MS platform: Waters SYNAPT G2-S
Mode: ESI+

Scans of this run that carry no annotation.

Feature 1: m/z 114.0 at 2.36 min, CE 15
72.9	45
82.5	100
111.2	66
112.2	66

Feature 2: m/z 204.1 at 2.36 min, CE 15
85.0	70
87.4	88
125.0	64
125.0	100
130.9	61
139.0	62
146.0	69
151.3	45
167.0	78
174.0	43
190.1	51

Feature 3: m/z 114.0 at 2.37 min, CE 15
63.9	100

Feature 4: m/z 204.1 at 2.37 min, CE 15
84.0	19
85.0	76
122.9	22
123.0	100
139.0	45
144.9	25
148.9	22
162.0	18
162.1	52

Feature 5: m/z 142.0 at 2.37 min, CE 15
139.0	100

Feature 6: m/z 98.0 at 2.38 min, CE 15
66.7	100
68.1	40
76.8	78
83.2	33
93.4	69

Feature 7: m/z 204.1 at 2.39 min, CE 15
73.8	76
85.0	63
120.9	28
124.1	54
124.9	100
204.1	35

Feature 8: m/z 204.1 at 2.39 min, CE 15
85.0	98
90.0	46
145.1	73
166.9	37
204.1	100

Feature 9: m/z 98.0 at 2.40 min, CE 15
63.1	44
68.2	20
68.7	100
69.7	11
69.8	28
72.0	18
92.4	23
94.2	23

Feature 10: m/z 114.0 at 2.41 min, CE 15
91.9	56
114.0	100

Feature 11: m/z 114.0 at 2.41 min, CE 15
53.5	66
56.9	21
63.4	19
65.6	52
68.1	21
74.3	19
78.7	65
79.9	26
84.4	53
91.1	100
93.0	66
97.8	32
104.0	29

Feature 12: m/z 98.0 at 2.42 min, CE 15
85.6	100

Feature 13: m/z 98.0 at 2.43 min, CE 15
55.6	32
62.8	29
74.5	100

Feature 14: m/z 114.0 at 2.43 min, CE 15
53.5	98
54.5	100

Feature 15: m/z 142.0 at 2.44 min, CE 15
62.6	56
63.7	100
79.0	55
100.0	75
114.0	27
142.1	40

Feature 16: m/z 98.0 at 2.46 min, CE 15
51.1	63
80.0	67
89.9	100
92.2	62

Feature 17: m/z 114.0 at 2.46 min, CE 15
68.5	100
72.9	36

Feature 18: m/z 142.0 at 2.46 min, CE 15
100.9	100
125.2	49
129.8	49

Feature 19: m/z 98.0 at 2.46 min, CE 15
77.1	100

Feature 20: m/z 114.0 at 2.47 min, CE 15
100.1	100

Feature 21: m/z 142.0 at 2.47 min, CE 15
72.6	100

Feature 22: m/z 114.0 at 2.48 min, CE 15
51.2	45
60.4	20
76.3	21
81.0	32
87.4	100
88.4	37
91.2	63
91.4	63
109.3	55

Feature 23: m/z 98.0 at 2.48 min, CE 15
97.0	100

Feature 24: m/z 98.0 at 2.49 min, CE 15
58.2	100
64.4	66
83.0	92
84.9	51
85.0	49
87.1	53
88.5	26

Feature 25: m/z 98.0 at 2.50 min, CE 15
53.1	100

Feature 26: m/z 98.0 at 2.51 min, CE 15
58.0	31
58.8	100
81.6	93
91.8	58
95.1	53

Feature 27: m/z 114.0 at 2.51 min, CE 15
59.3	100

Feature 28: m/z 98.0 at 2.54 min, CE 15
56.7	100

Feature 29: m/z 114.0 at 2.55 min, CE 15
78.2	100

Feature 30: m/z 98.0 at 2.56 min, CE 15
69.4	41
70.5	89
72.9	100
74.2	85
94.5	28
95.0	39

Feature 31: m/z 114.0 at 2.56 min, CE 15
81.1	52
98.0	100

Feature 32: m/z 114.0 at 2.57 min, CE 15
58.2	55
67.3	44
69.0	65
75.1	100
84.1	33
85.6	21
91.4	24
99.8	27
104.3	76
105.8	29
107.2	26

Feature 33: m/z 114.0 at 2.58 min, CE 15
70.1	100

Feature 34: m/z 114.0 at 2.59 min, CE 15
59.5	100
63.7	56
76.8	23
99.2	30
103.7	34
108.9	58

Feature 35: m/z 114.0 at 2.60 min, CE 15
82.0	100

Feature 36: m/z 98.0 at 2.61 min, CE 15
63.9	100
64.5	64
81.3	64

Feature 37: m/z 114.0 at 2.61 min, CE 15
88.4	100

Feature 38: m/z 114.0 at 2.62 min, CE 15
84.3	100

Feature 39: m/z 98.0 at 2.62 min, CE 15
54.9	100
55.7	98
80.2	37
80.3	47
88.9	66

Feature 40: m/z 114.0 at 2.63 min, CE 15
52.8	84
70.3	100
114.1	41

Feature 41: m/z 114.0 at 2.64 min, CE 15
58.2	18
64.0	17
69.5	96
74.3	39
77.7	28
85.2	37
87.6	100
95.6	32
99.2	37

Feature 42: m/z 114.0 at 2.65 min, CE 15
51.4	100

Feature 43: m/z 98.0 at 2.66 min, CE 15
54.0	100
64.6	31
66.3	45
84.2	59
87.5	41
96.1	60

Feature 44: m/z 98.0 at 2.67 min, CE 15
54.8	100
65.0	29
66.6	24
88.7	44
90.1	69
93.2	32
96.0	35

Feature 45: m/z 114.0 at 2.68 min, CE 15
54.7	87
71.9	81
91.9	74
98.9	100

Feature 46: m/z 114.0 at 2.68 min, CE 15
75.3	100

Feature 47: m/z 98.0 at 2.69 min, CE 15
67.8	100
87.4	38

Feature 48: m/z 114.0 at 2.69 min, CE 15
111.6	100

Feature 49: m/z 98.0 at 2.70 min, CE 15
53.5	81
57.7	45
57.7	54
60.2	57
60.6	45
78.4	36
78.8	50
80.3	100

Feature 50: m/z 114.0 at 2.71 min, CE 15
94.8	100
114.0	40

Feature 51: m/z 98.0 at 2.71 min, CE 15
77.6	100

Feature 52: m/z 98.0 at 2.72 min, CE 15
57.2	44
70.9	91
78.7	38
94.8	25
97.8	100

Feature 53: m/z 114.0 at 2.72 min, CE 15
72.9	100

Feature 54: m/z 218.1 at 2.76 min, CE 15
85.0	100
86.0	4
144.1	7
160.1	4
218.1	17

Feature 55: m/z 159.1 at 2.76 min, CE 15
99.0	100
128.0	87
151.8	60

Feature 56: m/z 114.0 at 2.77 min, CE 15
110.0	100

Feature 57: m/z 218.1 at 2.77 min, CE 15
84.1	6
85.0	100
86.0	5
144.1	20
159.1	6
218.1	14

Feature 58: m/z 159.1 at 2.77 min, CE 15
96.9	39
132.9	100
148.9	17

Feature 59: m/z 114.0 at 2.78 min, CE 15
62.5	100

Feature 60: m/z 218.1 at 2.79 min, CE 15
84.1	8
85.0	100
144.1	18
159.1	4
218.1	16

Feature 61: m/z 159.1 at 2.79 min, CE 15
62.6	40
85.0	16
105.1	19
130.4	100
140.3	72
152.0	34
157.2	45

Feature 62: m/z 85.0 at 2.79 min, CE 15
69.7	100

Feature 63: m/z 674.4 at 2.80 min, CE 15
181.0	100
182.0	17
240.1	69
457.3	7
458.3	6

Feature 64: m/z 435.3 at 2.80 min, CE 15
85.0	36
144.1	5
159.1	12
160.1	6
218.1	100
219.1	8

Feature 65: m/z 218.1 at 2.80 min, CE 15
84.1	7
85.0	100
86.0	6
144.1	19
159.1	6
218.1	24

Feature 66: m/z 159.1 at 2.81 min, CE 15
75.1	39
107.0	100

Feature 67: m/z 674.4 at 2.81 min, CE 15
181.0	100
182.0	8
232.2	4
240.1	65
240.1	29
241.1	5
457.3	10
458.3	5

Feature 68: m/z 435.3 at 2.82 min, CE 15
85.0	24
144.1	6
159.1	15
218.1	100
219.1	7

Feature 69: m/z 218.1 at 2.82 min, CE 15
84.1	5
85.0	100
144.1	19
218.1	21

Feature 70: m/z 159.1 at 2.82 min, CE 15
63.5	48
77.0	21
92.3	17
101.7	100
133.1	31

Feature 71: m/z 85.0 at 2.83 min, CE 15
53.4	100

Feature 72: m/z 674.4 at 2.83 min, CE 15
181.0	100
182.0	7
240.1	61
241.1	6
457.3	5

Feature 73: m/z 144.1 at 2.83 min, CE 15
84.1	25
85.0	100
104.0	27
144.1	27
144.1	18

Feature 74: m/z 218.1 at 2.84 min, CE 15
84.1	4
85.0	100
86.0	5
144.1	14
159.1	8
218.1	17

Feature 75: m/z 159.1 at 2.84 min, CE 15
105.1	100
132.9	79

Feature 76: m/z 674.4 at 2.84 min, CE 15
181.0	100
182.0	6
232.2	4
240.1	78
242.1	5
457.3	6
457.3	10
458.3	5

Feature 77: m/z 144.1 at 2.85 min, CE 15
84.1	31
98.0	100
119.0	51

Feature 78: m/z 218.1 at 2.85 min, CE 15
84.1	7
85.0	100
86.0	5
144.1	18
159.1	9
218.1	16

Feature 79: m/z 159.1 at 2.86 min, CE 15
61.9	100

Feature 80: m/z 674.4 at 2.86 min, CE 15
122.1	7
181.0	100
182.2	5
234.6	5
240.1	90
240.2	4
240.6	5
241.1	11
260.7	6
383.2	7
402.0	11
457.2	6
457.3	9
482.9	6

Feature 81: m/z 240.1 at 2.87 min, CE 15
75.7	36
82.8	21
92.2	44
119.2	25
150.9	100
171.9	31
180.9	22
187.0	43
191.3	29
194.9	81
222.1	69

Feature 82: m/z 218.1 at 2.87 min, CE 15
84.1	4
85.0	100
86.0	5
144.1	17
218.1	24

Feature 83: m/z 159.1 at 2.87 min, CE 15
158.1	100

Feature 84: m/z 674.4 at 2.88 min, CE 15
170.0	11
175.2	10
180.4	10
181.0	70
181.0	89
232.1	25
240.1	30
240.1	100
241.1	14
250.2	18
358.6	18
406.3	33
439.3	14
460.1	13

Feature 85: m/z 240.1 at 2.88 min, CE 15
124.1	49
128.9	23
133.9	43
154.9	100
155.9	15
220.8	19

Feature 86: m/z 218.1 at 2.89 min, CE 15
84.1	17
85.0	100
144.1	29
214.2	6
218.1	24

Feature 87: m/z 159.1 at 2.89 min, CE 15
77.6	34
133.1	45
133.9	34
152.3	86
155.0	100

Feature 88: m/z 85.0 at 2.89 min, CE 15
73.0	100

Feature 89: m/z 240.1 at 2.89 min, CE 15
89.9	45
129.9	36
181.0	57
197.9	26
198.9	100

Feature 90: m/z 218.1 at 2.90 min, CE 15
84.1	7
85.0	100
86.0	5
144.1	14
159.1	8
218.1	30

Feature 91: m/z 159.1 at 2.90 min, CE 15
134.3	49
134.9	100
